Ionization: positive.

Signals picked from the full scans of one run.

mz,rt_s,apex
133.100,461,5.5e3
808.871,461,5.4e3
575.507,461,5.1e3
481.264,461,5.1e3
303.216,461,4.7e3
822.527,461,4.6e3
818.596,461,4.6e3
667.481,461,4.5e3
459.283,461,4.3e3
546.355,461,4.2e3
165.126,461,4.2e3
588.438,461,4.2e3
335.165,462,1.9e4
766.567,462,1.7e4
802.536,462,1.2e4
393.198,462,8.1e3
848.540,462,7.3e3
707.378,462,6.9e3
639.387,462,6.9e3
828.548,462,6.7e3
792.584,462,6.0e3
179.141,462,5.8e3
341.162,462,5.6e3
830.562,462,5.0e3
709.492,462,4.3e3
400.300,462,4.0e3
461.189,462,4.0e3
344.241,462,6.6e3
667.488,462,4.8e3
221.227,462,4.5e3
445.335,462,4.3e3
624.319,462,1.0e4
457.350,462,6.9e3
626.393,462,5.2e3
362.241,462,4.0e3
265.250,462,1.1e4
339.289,463,2.0e4
357.298,463,9.9e3
494.317,463,8.2e3
537.340,463,2.6e4
133.063,463,3.9e3
407.315,463,2.1e4
429.299,463,2.0e4
450.291,463,7.3e3
645.298,464,8.1e3
485.360,464,4.3e3
353.266,464,8.3e3
185.117,464,8.0e3
415.235,464,6.3e3
354.283,465,6.6e3
478.327,465,3.9e3
236.073,467,4.2e3
492.345,467,1.3e4
554.319,467,9.4e3
369.337,467,8.5e3
281.212,467,4.5e3
210.127,468,1.4e4
665.464,468,7.9e3
427.304,468,6.6e3
281.216,468,4.8e3
256.263,468,4.6e3
735.584,468,3.8e3
104.106,468,7.7e3
538.483,468,7.0e3
383.204,468,5.0e3
387.182,469,1.5e4
313.254,469,8.1e3
229.139,469,7.0e3
438.501,469,6.4e3
369.209,469,5.1e3
280.098,469,4.4e3
385.181,469,4.1e3
391.336,469,3.8e3
166.102,469,4.6e3
391.341,469,3.9e3
265.253,469,2.4e4
247.241,469,8.7e3
441.251,469,4.9e3
540.449,469,4.2e3
379.282,470,2.7e4
580.334,470,8.1e3
518.361,470,6.9e3
537.352,470,3.0e4
395.350,470,5.4e3
115.963,470,5.2e3
301.077,471,6.7e3
600.401,471,2.7e4
289.250,471,1.6e4
345.210,471,8.2e3
766.564,471,7.4e3
626.396,471,5.0e3
271.242,471,4.8e3
724.508,471,4.7e3
167.988,471,4.4e3
351.226,471,1.9e4
289.254,471,1.4e4
796.587,471,5.5e3
713.442,471,5.0e3
457.351,472,4.5e3
559.131,472,2.6e4
371.102,472,1.8e4
355.069,472,1.3e4
766.545,472,5.9e3
218.151,472,4.0e3
69.994,472,4.0e3
248.059,472,4.0e3
98.961,473,1.7e4
282.277,473,4.0e3
199.188,473,8.9e3
100.956,473,6.5e3
165.990,473,1.1e4
865.524,473,3.8e3
445.334,473,4.3e3
99.512,474,1.1e4
439.340,474,9.1e3
91.505,474,1.5e4
143.959,474,9.6e3
184.985,475,1.5e4
140.996,475,1.3e4
138.102,475,5.1e3
100.510,475,4.9e3
471.332,475,4.3e3
478.327,475,3.8e3
406.264,476,6.3e3
460.275,476,4.1e3
559.361,476,3.9e3
141.984,476,3.4e4
488.358,476,3.1e4
236.070,476,5.3e3
145.954,476,4.0e3
247.167,476,3.9e3
562.388,477,9.0e3
428.335,477,7.8e3
328.320,477,7.4e3
142.988,477,5.7e3
229.139,478,8.1e3
472.361,478,7.0e3
604.435,478,6.7e3
584.366,478,4.2e3
444.332,478,1.8e4
882.491,478,5.4e3
825.479,478,4.5e3
489.361,478,8.3e3
667.558,478,6.2e3
186.981,478,6.2e3
111.020,478,5.0e3
577.413,479,1.4e4
473.299,479,1.1e4
322.346,479,1.0e4
516.577,479,5.7e3
494.763,479,5.7e3
536.402,479,1.1e4
340.353,479,4.1e3
744.567,479,6.9e3
438.312,479,3.8e3
558.385,480,5.6e3
400.305,480,4.5e3
125.987,480,3.3e4
284.297,480,2.6e4
332.329,480,1.3e4
371.226,480,8.8e3
316.930,480,8.4e3
564.340,481,1.7e4
387.197,481,1.4e4
315.267,481,8.4e3
766.562,481,8.4e3
520.611,481,7.8e3
445.229,481,7.1e3
499.314,481,4.7e3
518.356,481,2.5e4
584.403,481,7.9e3
466.533,481,4.2e3
562.418,481,1.2e4
540.339,481,4.2e3
522.384,482,1.0e4
197.172,482,2.4e4
196.314,482,6.2e3
536.410,482,4.8e3
422.299,482,4.6e3
540.534,482,2.4e4
676.546,482,7.2e3
400.304,482,4.5e3
560.405,483,2.2e4
544.366,483,4.5e3
735.583,483,4.2e3
733.555,483,7.1e3
744.569,483,6.8e3
718.573,483,4.1e3
621.438,483,1.2e4
675.542,484,1.9e4
564.438,485,2.2e4
104.106,485,8.6e3
395.221,485,3.1e4
586.420,485,2.6e4
372.291,485,7.0e3
393.215,485,5.2e3
883.499,485,3.9e3
867.541,486,2.5e4
893.557,486,6.6e3
626.397,486,7.6e3
158.153,486,4.1e3
248.055,486,3.8e3
403.256,486,4.8e3
550.423,487,4.3e3
236.070,487,6.4e3
229.142,487,6.3e3
339.288,488,1.1e4
893.556,488,5.2e3
588.431,488,4.8e3
723.520,488,2.9e4
568.374,488,2.4e4
339.183,488,1.5e4
582.369,488,9.9e3
437.192,488,6.9e3
247.241,488,6.1e3
713.442,488,5.8e3
790.558,488,5.2e3
590.353,488,3.9e3
798.539,489,3.3e4
725.830,489,3.1e4
783.074,489,2.7e4
828.550,489,2.2e4
380.208,489,2.0e4
802.534,489,1.7e4
876.568,489,1.5e4
681.576,489,1.5e4
808.873,489,1.5e4
742.544,489,1.3e4
783.212,489,1.2e4
741.531,489,1.2e4
740.552,489,1.2e4
301.075,489,1.1e4
816.580,489,1.0e4
824.550,489,1.0e4
495.246,489,9.6e3
830.563,489,9.2e3
793.554,489,8.2e3
729.522,489,7.4e3
378.209,489,7.3e3
780.832,489,6.9e3
327.225,489,6.1e3
337.104,489,5.9e3
630.448,489,5.1e3
670.419,489,4.9e3
702.552,489,4.6e3
749.510,489,4.2e3
753.599,489,4.0e3
766.568,489,2.8e4
834.592,489,2.6e4
625.392,489,2.2e4
413.266,489,2.2e4
666.482,489,1.5e4
836.607,489,1.4e4
835.659,489,1.1e4
848.540,489,9.1e3
473.265,489,8.0e3
610.415,489,6.8e3
465.235,489,6.5e3
283.261,489,6.3e3
778.536,489,6.1e3
822.527,489,5.3e3
481.267,489,5.1e3
721.472,489,3.8e3
581.366,489,3.4e4
361.234,489,1.7e4
651.566,489,9.8e3
494.317,489,9.8e3
792.584,489,7.5e3
818.596,489,6.8e3
882.487,489,4.6e3
427.312,490,5.0e3
701.559,491,6.5e3
236.070,491,6.4e3
612.435,491,6.6e3
719.626,491,5.7e3
512.505,491,3.8e3
365.303,491,6.9e3
158.153,491,3.9e3
185.114,492,7.4e3
590.453,492,9.3e3
310.310,493,3.1e4
194.153,493,1.7e4
236.073,493,6.7e3
351.288,493,6.8e3
285.297,493,6.4e3
421.232,493,5.0e3
365.196,493,4.3e3
451.318,494,2.6e4
383.203,494,1.4e4
494.565,494,1.0e4
744.589,494,4.5e3
220.026,494,5.0e3
548.374,495,9.3e3
399.248,496,4.0e3
445.331,496,4.0e3
359.240,497,7.4e3
189.113,497,4.2e3
236.070,497,6.6e3
354.285,497,7.6e3
336.326,497,7.3e3
472.363,497,5.9e3
610.577,498,4.4e3
516.384,498,4.3e3
445.338,498,3.8e3
568.429,498,1.4e4
280.095,498,4.4e3
229.142,498,1.0e4
340.230,499,5.4e3
665.470,499,5.4e3
247.167,499,5.2e3
812.606,499,4.3e3
445.334,499,4.1e3
428.335,500,6.6e3
149.082,500,5.3e3
261.130,500,8.9e3
472.361,500,5.8e3
372.292,501,6.1e3
236.073,501,7.1e3
357.137,502,7.8e3
341.305,502,1.3e4
312.091,502,6.1e3
756.552,502,6.3e3
220.026,503,5.5e3
633.151,503,1.1e4
355.068,503,5.9e3
371.098,503,5.5e3
248.059,503,4.3e3
533.383,503,8.1e3
236.070,504,6.9e3
541.444,504,4.5e3
230.138,504,4.0e3
406.265,505,6.5e3
284.295,506,3.8e3
522.596,506,1.1e4
756.540,506,4.7e3
663.452,507,2.3e4
708.506,507,2.0e4
685.433,507,1.2e4
776.588,507,5.8e3
236.073,508,6.2e3
733.560,508,8.0e3
737.515,508,5.5e3
220.026,508,5.6e3
234.040,509,2.1e4
688.535,509,2.0e4
693.487,509,9.2e3
229.140,509,1.1e4
644.508,510,2.2e4
649.463,510,1.7e4
209.202,510,2.2e4
284.297,510,2.1e4
312.329,510,1.0e4
241.884,510,8.8e3
280.095,510,7.8e3
316.928,510,6.5e3
167.995,510,6.5e3
354.284,511,6.3e3
605.437,511,3.2e4
600.482,511,2.3e4
556.457,511,2.0e4
427.303,511,6.5e3
236.073,511,6.2e3
220.023,511,5.8e3
247.163,511,5.6e3
628.512,511,4.4e3
517.386,511,3.2e4
473.360,511,1.4e4
512.428,511,7.7e3
584.485,511,6.9e3
540.460,512,7.9e3
136.021,512,6.1e3
280.098,512,3.9e3
359.241,513,7.8e3
217.104,514,1.1e4
220.026,514,5.7e3
709.506,514,5.0e3
165.112,514,4.7e3
162.103,514,4.6e3
236.073,515,6.5e3
261.133,515,1.0e4
413.474,515,3.1e4
149.023,515,1.6e4
429.240,515,8.9e3
406.270,515,5.6e3
121.028,515,4.4e3
167.034,515,3.9e3
280.095,517,4.0e3
164.117,517,4.1e3
234.040,519,2.2e4
425.214,519,1.4e4
401.343,519,6.2e3
261.130,519,1.1e4
220.023,519,6.2e3
248.055,519,4.7e3
768.579,519,5.0e3
349.183,519,4.7e3
756.543,519,4.5e3
550.627,520,7.5e3
301.074,520,5.7e3
669.415,520,4.0e3
